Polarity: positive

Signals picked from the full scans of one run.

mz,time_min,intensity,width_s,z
391.296,16.53,1.2e2,12,-
511.492,16.53,1.1e2,24,-
421.357,16.53,9.5e1,8,-
648.640,16.53,9.4e1,7,-
712.617,16.53,8.9e1,15,-
355.300,16.53,6.1e1,14,-
431.339,16.53,5.6e1,9,-
760.574,16.53,4.3e1,4,-
1021.885,16.53,3.9e1,5,-
523.489,16.54,1.7e2,6,-
637.574,16.54,1.5e2,19,-
625.545,16.54,1.4e2,6,-
476.411,16.54,8.8e1,5,-
721.504,16.54,7.2e1,4,-
409.348,16.54,6.2e1,3,-
349.296,16.54,4.5e1,5,-
671.565,16.55,1.1e2,11,-
514.425,16.55,9.6e1,6,-
677.595,16.55,8.5e1,5,-
446.346,16.55,7.2e1,4,-
740.640,16.55,6.5e1,5,-
737.612,16.55,4.7e1,4,-
878.699,16.55,4.1e1,6,-
630.542,16.56,1.7e2,8,-
620.576,16.56,1.7e2,3,-
496.457,16.56,1.5e2,16,-
510.488,16.56,1.4e2,6,-
714.594,16.56,1.4e2,9,1
357.263,16.56,1.0e2,8,-
511.397,16.56,7.5e1,9,-
412.388,16.56,4.6e1,4,-
877.682,16.56,4.4e1,4,-
834.639,16.56,4.2e1,5,-
549.498,16.57,1.7e2,3,-
705.539,16.57,1.7e2,5,-
468.405,16.57,1.7e2,7,-
515.432,16.57,1.6e2,10,-
629.533,16.57,1.4e2,18,-
439.392,16.57,1.1e2,7,-
660.525,16.57,1.0e2,4,-
683.561,16.57,8.2e1,5,-
727.611,16.57,7.6e1,7,-
738.635,16.57,5.7e1,5,-
634.601,16.57,1.6e2,10,-
379.307,16.57,1.6e2,70,-
645.558,16.57,1.5e2,3,-
611.522,16.57,1.4e2,3,-
497.471,16.57,1.2e2,4,-
366.321,16.57,1.0e2,25,-
273.171,16.57,7.8e1,14,-
723.611,16.57,6.0e1,6,-
419.332,16.57,5.6e1,6,-
935.756,16.57,4.0e1,5,-
633.558,16.58,1.7e2,13,-
550.522,16.58,1.7e2,5,-
585.500,16.58,1.6e2,28,-
594.593,16.58,1.2e2,5,-
735.463,16.58,1.1e2,5,-
512.516,16.58,8.3e1,4,-
688.535,16.58,7.5e1,4,-
324.331,16.58,7.2e1,5,-
741.622,16.58,5.9e1,5,-
392.300,16.58,4.4e1,4,-
670.565,16.59,1.5e2,6,-
457.347,16.59,7.6e1,6,-
692.669,16.59,6.8e1,5,-
409.354,16.59,6.1e1,11,-
674.515,16.59,5.1e1,4,-
662.497,16.59,4.9e1,4,-
759.609,16.59,4.8e1,11,-
413.293,16.59,4.7e1,4,-
937.777,16.59,3.1e1,3,-
551.521,16.60,1.5e2,4,-
542.442,16.60,1.4e2,5,-
423.361,16.60,1.4e2,4,-
554.471,16.60,1.2e2,7,-
640.563,16.60,1.2e2,4,-
654.571,16.60,1.1e2,8,-
667.563,16.60,9.2e1,4,-
696.600,16.60,8.5e1,5,-
747.590,16.60,6.9e1,4,-
324.326,16.60,6.7e1,3,-
659.551,16.61,1.4e2,6,-
584.517,16.61,1.4e2,3,-
446.354,16.61,6.9e1,4,-
417.312,16.61,5.5e1,6,-
1037.896,16.61,4.4e1,5,-
583.514,16.62,1.7e2,4,-
621.555,16.62,1.6e2,4,-
498.406,16.62,1.4e2,25,-
648.605,16.62,1.4e2,7,-
546.488,16.62,1.3e2,8,-
680.620,16.62,9.3e1,4,-
709.596,16.62,9.1e1,9,-
609.544,16.62,1.7e2,7,-
599.510,16.62,1.6e2,13,-
645.545,16.62,1.5e2,8,-
646.589,16.62,1.4e2,11,-
504.436,16.62,1.2e2,18,-
377.293,16.62,7.6e1,6,-
719.580,16.62,6.9e1,4,-
217.107,16.62,6.6e1,24,-
537.506,16.63,1.4e2,5,-
651.576,16.63,1.2e2,9,-
1021.870,16.63,4.3e1,6,-
1041.923,16.63,3.7e1,4,-
542.447,16.64,1.6e2,9,-
515.428,16.64,1.6e2,6,-
532.468,16.64,1.5e2,12,-
641.538,16.64,1.3e2,13,-
490.419,16.64,1.1e2,13,-
687.592,16.64,1.1e2,9,-
421.352,16.64,1.0e2,45,-
711.611,16.64,9.3e1,19,-
683.577,16.64,8.6e1,10,-
705.535,16.64,8.4e1,3,-
429.322,16.64,7.1e1,27,-
550.516,16.65,1.7e2,11,-
659.561,16.65,1.5e2,5,-
597.518,16.65,1.5e2,14,-
611.536,16.65,1.3e2,7,-
533.364,16.65,5.5e1,6,-
444.346,16.65,4.8e1,4,-
458.363,16.65,4.0e1,3,-
1081.937,16.65,3.8e1,3,-
445.333,16.66,1.7e2,10,-
496.465,16.66,1.4e2,4,-
544.469,16.66,1.2e2,29,-
492.442,16.66,1.1e2,7,-
439.398,16.66,1.1e2,5,-
609.629,16.66,6.2e1,4,-
527.438,16.67,1.7e2,37,-
547.489,16.67,1.6e2,10,-
467.424,16.67,1.6e2,12,-
588.526,16.67,1.5e2,12,-
464.409,16.67,9.8e1,16,-
502.422,16.67,8.7e1,5,-
514.432,16.67,8.3e1,6,-
273.168,16.67,7.3e1,6,-
586.496,16.68,1.6e2,6,-
726.627,16.68,7.9e1,7,-
497.400,16.68,7.5e1,6,-
755.633,16.68,6.7e1,12,-
146.983,16.68,5.7e1,13,-
935.761,16.68,4.3e1,5,-
685.582,16.68,1.2e2,15,-
687.580,16.68,1.1e2,5,-
488.408,16.68,9.8e1,18,-
434.363,16.68,5.1e1,6,-
336.291,16.68,5.0e1,9,-
472.373,16.68,4.6e1,4,-
758.597,16.68,4.4e1,4,-
436.382,16.69,1.6e2,9,-
459.362,16.69,1.5e2,15,-
512.419,16.69,1.5e2,36,-
530.442,16.69,1.4e2,6,-
423.358,16.69,1.4e2,13,-
703.583,16.69,1.3e2,21,-
450.405,16.69,1.3e2,3,-
639.556,16.69,1.2e2,7,-
728.601,16.69,8.3e1,5,-
397.339,16.69,8.2e1,32,-
408.361,16.69,7.6e1,29,-
724.623,16.69,6.5e1,8,-
431.340,16.69,4.3e1,6,-
583.504,16.70,1.6e2,10,-
167.036,16.70,1.5e2,4,-
437.382,16.70,1.5e2,45,-
584.504,16.70,1.5e2,7,-
436.388,16.70,1.4e2,5,-
518.454,16.70,1.2e2,11,-
415.301,16.70,1.1e2,6,-
261.148,16.70,9.3e1,5,-
747.582,16.70,7.0e1,5,-
402.297,16.70,5.5e1,9,-
313.237,16.70,5.4e1,10,-
363.294,16.70,4.7e1,5,-
907.741,16.70,4.0e1,7,-
532.463,16.71,1.4e2,6,-
499.411,16.71,1.3e2,5,-
512.518,16.71,6.3e1,4,-
472.380,16.71,5.2e1,20,-
967.802,16.71,4.0e1,5,-
546.484,16.72,1.4e2,3,-
455.410,16.72,1.3e2,5,-
702.551,16.72,1.1e2,3,-
567.478,16.72,1.1e2,4,-
478.418,16.72,1.1e2,9,-
511.403,16.72,6.9e1,7,-
407.340,16.72,6.2e1,13,-
791.615,16.72,4.7e1,4,-
603.535,16.73,1.7e2,3,-
561.502,16.73,1.6e2,6,-
628.545,16.73,1.4e2,9,-
492.437,16.73,1.3e2,30,-
624.649,16.73,7.7e1,5,-
349.291,16.73,4.7e1,7,-
365.293,16.73,4.2e1,8,-
979.824,16.73,3.9e1,5,-
534.491,16.73,1.5e2,8,-
